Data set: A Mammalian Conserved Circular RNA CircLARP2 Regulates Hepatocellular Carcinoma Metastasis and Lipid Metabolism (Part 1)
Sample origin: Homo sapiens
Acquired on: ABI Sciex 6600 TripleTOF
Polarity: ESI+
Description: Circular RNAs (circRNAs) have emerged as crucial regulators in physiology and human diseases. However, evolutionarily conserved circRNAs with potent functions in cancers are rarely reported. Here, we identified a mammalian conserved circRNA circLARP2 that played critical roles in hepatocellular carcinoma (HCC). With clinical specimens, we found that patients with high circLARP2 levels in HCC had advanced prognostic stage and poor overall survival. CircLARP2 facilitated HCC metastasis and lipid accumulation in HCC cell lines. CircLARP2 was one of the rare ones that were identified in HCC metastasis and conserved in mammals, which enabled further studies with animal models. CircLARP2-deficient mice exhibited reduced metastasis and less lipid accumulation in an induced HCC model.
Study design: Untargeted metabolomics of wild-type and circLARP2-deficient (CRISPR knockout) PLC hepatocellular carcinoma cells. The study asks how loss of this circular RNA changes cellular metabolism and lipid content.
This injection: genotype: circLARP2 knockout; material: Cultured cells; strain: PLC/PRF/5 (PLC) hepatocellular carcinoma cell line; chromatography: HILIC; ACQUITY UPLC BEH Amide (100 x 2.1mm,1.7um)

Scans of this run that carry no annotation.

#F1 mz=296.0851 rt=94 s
59.0472: 50; 136.0542: 100; 136.0641: 100; 149.0279: 50; 178.0688: 50; 240.0648: 50

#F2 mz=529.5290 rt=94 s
122.0685: 7; 256.2421: 7; 256.2668: 35; 284.2870: 14; 300.2808: 7; 371.2164: 7; 408.2661: 7; 529.5344: 100

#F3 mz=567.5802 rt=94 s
256.2690: 100; 338.3257: 33; 338.3438: 67; 567.5751: 100

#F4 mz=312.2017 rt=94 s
57.0664: 33; 81.0657: 33; 87.0400: 100; 89.0666: 33; 136.0575: 33

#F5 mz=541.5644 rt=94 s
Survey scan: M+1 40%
133.0891: 17; 256.2600: 67; 256.2803: 67; 284.2989: 84; 312.2988: 17; 312.3261: 67; 399.0258: 33; 541.5698: 100

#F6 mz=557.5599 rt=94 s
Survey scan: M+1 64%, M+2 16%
136.0657: 18; 256.2623: 18; 557.5629: 100

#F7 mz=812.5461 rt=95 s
184.0741: 100; 629.4875: 25; 727.5091: 25; 753.4531: 50; 753.4916: 25; 753.5302: 25; 754.5103: 25

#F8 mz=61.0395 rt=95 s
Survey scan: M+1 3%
44.0149: 100

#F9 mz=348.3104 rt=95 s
70.0622: 25; 71.0857: 25; 256.2624: 100; 348.3055: 75

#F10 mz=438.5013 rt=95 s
89.0574: 100; 133.0826: 32; 133.0940: 22; 151.0902: 11; 169.0265: 11; 177.1026: 11; 177.1213: 11; 239.1404: 22; 239.1556: 11; 266.2787: 11; 438.4970: 62

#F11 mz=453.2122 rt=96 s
89.0534: 100; 133.0826: 100; 210.1860: 100; 421.2010: 100; 435.2222: 100

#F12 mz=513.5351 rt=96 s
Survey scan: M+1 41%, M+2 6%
133.0810: 7; 228.2265: 10; 256.2579: 100; 284.2919: 90; 312.3238: 10; 513.5376: 45

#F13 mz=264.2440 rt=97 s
58.0707: 33; 70.0692: 33; 88.0747: 67; 89.0772: 33; 90.0787: 67; 102.0881: 33; 104.0927: 33; 170.0711: 33; 170.0913: 33; 200.2044: 100; 201.2038: 67; 202.2036: 67; 207.0318: 33; 216.2304: 33; 222.1030: 33; 264.2415: 67

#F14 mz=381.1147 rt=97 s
81.0707: 26; 89.0626: 50; 105.0699: 26; 107.0874: 26; 133.0841: 26; 136.0590: 26; 145.0999: 50; 147.1110: 26; 159.1187: 26; 199.1401: 26; 217.0494: 26; 219.1745: 26; 253.1940: 50; 262.0236: 26; 263.0869: 26; 265.0759: 26; 279.0771: 26; 279.1006: 26; 301.1456: 26; 307.0808: 100; 335.1022: 26; 336.3072: 26

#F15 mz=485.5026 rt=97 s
256.2666: 100; 284.2986: 5; 485.5061: 19

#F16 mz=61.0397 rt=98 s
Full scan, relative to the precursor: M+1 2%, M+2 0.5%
44.0140: 100

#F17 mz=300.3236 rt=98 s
63.0040: 10; 89.0587: 8; 136.0608: 100; 137.0641: 13; 138.0679: 4; 300.3271: 5

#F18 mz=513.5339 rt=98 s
133.0794: 11; 228.2307: 11; 256.2691: 89; 284.2942: 100; 312.3163: 7; 312.3436: 7; 513.5279: 73

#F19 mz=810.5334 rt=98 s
184.0704: 100; 430.9612: 25; 625.4958: 25; 627.5359: 25; 666.4850: 25; 673.5087: 50; 725.5396: 50; 751.5142: 50; 752.5740: 25; 808.0661: 25

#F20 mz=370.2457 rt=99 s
45.0304: 33; 89.0587: 100; 133.0858: 67; 161.0461: 67; 162.0409: 67; 205.0271: 33; 219.0687: 33; 220.0556: 33; 338.1060: 33; 352.3190: 33

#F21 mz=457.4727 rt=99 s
200.1946: 5; 228.2328: 100; 256.2578: 68; 284.2942: 5; 399.0034: 5; 399.0399: 11; 457.4685: 21

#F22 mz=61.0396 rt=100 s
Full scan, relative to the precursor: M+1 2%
44.0149: 100

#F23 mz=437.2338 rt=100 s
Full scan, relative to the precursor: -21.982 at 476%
169.0191: 100

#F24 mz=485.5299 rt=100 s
228.2265: 4; 256.2646: 100

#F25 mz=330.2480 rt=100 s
43.0525: 33; 57.0632: 33; 69.0683: 33; 70.0645: 67; 71.0869: 67; 76.0164: 33; 81.0670: 33; 83.0822: 67; 86.9901: 33; 88.0721: 67; 97.1059: 33; 102.0896: 33; 106.0850: 100; 115.0312: 33; 116.0477: 33; 123.1202: 33; 136.0460: 33; 136.0608: 33; 166.0562: 33; 213.0683: 33; 226.2395: 67; 226.2585: 100; 268.2819: 33; 272.2855: 33; 284.2349: 33; 312.3062: 33; 312.3236: 100; 330.2481: 100

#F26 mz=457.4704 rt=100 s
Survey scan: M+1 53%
200.1926: 12; 200.2065: 12; 228.2392: 100; 256.2668: 87; 284.2894: 12; 330.3298: 6; 399.0314: 12; 457.4654: 24

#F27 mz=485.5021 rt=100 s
133.0988: 4; 228.2201: 4; 228.2328: 7; 256.2668: 100; 284.2965: 5; 485.5003: 31

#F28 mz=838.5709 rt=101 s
184.0665: 19; 262.0465: 19; 779.4943: 19; 779.5218: 19; 780.5383: 9; 814.6263: 9; 838.5754: 100

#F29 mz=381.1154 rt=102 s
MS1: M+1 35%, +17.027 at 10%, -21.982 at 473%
135.1185: 50; 202.0242: 50; 237.0872: 50; 265.0536: 50; 265.0788: 50; 279.0894: 50; 301.1341: 50; 307.0789: 100; 381.1209: 100

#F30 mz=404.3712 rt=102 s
133.0892: 17; 185.0824: 17; 186.0836: 17; 312.3042: 17; 312.3340: 66; 322.1147: 17; 386.3538: 17; 404.3690: 100

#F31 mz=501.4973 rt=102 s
136.0593: 67; 228.2225: 67; 256.2626: 100; 284.2874: 33; 298.0888: 67

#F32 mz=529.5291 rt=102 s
122.0733: 45; 256.2559: 100; 256.2851: 15; 284.2850: 15; 300.2714: 15; 383.0849: 15; 408.2921: 15; 408.3120: 30

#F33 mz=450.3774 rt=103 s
300.2812: 25; 300.3007: 100; 344.3022: 50; 344.3231: 75; 388.3451: 50

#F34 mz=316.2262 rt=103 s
58.0644: 50; 60.0426: 50; 67.0512: 50; 71.0857: 50; 81.0670: 50; 83.0848: 100; 87.0269: 100; 102.0925: 50; 152.0399: 50; 242.2055: 50; 256.0938: 50; 256.1140: 50; 270.2166: 50; 298.0910: 50; 298.2802: 50; 298.3167: 50; 299.1959: 50

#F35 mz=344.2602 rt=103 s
45.0313: 46; 70.0634: 6; 89.0574: 100; 133.0827: 32; 240.2674: 7; 298.2608: 6; 344.2577: 7

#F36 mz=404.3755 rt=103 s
312.3164: 62; 312.3462: 31; 404.3716: 100

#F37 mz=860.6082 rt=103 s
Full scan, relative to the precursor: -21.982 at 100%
184.0819: 41; 860.6156: 100

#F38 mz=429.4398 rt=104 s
200.2007: 100; 228.2351: 100; 256.2624: 80; 326.2740: 20; 326.3096: 60; 330.3402: 40; 341.0167: 20; 429.4429: 40

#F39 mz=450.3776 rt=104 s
201.1044: 8; 300.2785: 16; 300.2931: 16; 344.3072: 16; 344.3229: 31; 344.3411: 8; 388.3586: 8; 450.3762: 100

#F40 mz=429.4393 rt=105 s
45.0351: 9; 61.0826: 9; 72.0785: 9; 85.0276: 18; 88.0722: 18; 97.0962: 9; 101.0417: 9; 116.0190: 9; 130.0493: 18; 133.0989: 9; 147.0583: 9; 200.1967: 99; 211.1406: 9; 221.9798: 9; 228.2330: 78; 256.2647: 100; 268.2775: 9; 268.3005: 18; 283.1156: 9; 283.2315: 9; 326.2538: 9; 326.2817: 44; 326.3121: 84; 326.3350: 9; 341.0115: 18; 341.0375: 9; 370.3048: 9; 429.4430: 18

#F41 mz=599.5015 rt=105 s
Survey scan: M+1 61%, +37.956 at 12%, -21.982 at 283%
133.0843: 33; 313.2633: 100; 313.2882: 67; 330.3377: 33

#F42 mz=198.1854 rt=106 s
55.0507: 100; 57.0314: 100; 91.0483: 100; 91.0564: 100

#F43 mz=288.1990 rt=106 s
69.0719: 50; 73.0264: 50; 169.9669: 50; 226.2460: 100

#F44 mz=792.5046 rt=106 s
133.0794: 7; 184.0762: 100; 354.2870: 7; 482.3106: 7; 651.4686: 7; 651.5331: 53; 651.5546: 29; 790.0686: 7

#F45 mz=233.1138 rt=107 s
60.0492: 13; 69.0403: 13; 72.0439: 13; 73.0312: 13; 98.0610: 13; 109.0743: 13; 116.0751: 27; 127.0857: 13; 130.0621: 13; 133.0940: 27; 134.0945: 13; 145.0697: 13; 145.1035: 13; 153.0240: 13; 161.0854: 54; 162.0822: 100; 188.0593: 13; 205.1037: 13

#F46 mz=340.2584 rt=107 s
59.0461: 50; 67.0536: 50; 81.0670: 50; 100.0750: 50; 100.1102: 100; 121.0909: 50; 136.0609: 50; 196.1612: 50; 209.1565: 50; 209.1707: 50; 213.1833: 50; 322.2356: 100; 322.2558: 50; 326.3807: 50; 340.2594: 100

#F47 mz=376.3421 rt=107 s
91.0550: 33; 284.2801: 33; 284.3038: 33; 376.3405: 100

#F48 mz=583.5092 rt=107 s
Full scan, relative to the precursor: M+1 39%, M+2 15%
83.0887: 50; 133.0892: 100; 297.1359: 50

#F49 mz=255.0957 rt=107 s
57.0686: 100; 69.0660: 100; 83.0848: 100; 167.1209: 100

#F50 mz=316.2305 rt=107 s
55.0507: 50; 57.0707: 50; 81.0430: 50; 81.0708: 50; 110.0362: 50; 256.0937: 100; 256.2691: 50; 288.0835: 50

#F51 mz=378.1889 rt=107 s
45.0332: 50; 74.0579: 50; 185.0803: 50; 199.0967: 50; 228.2393: 50; 272.2532: 100; 280.2947: 50; 300.1494: 50; 316.2749: 100
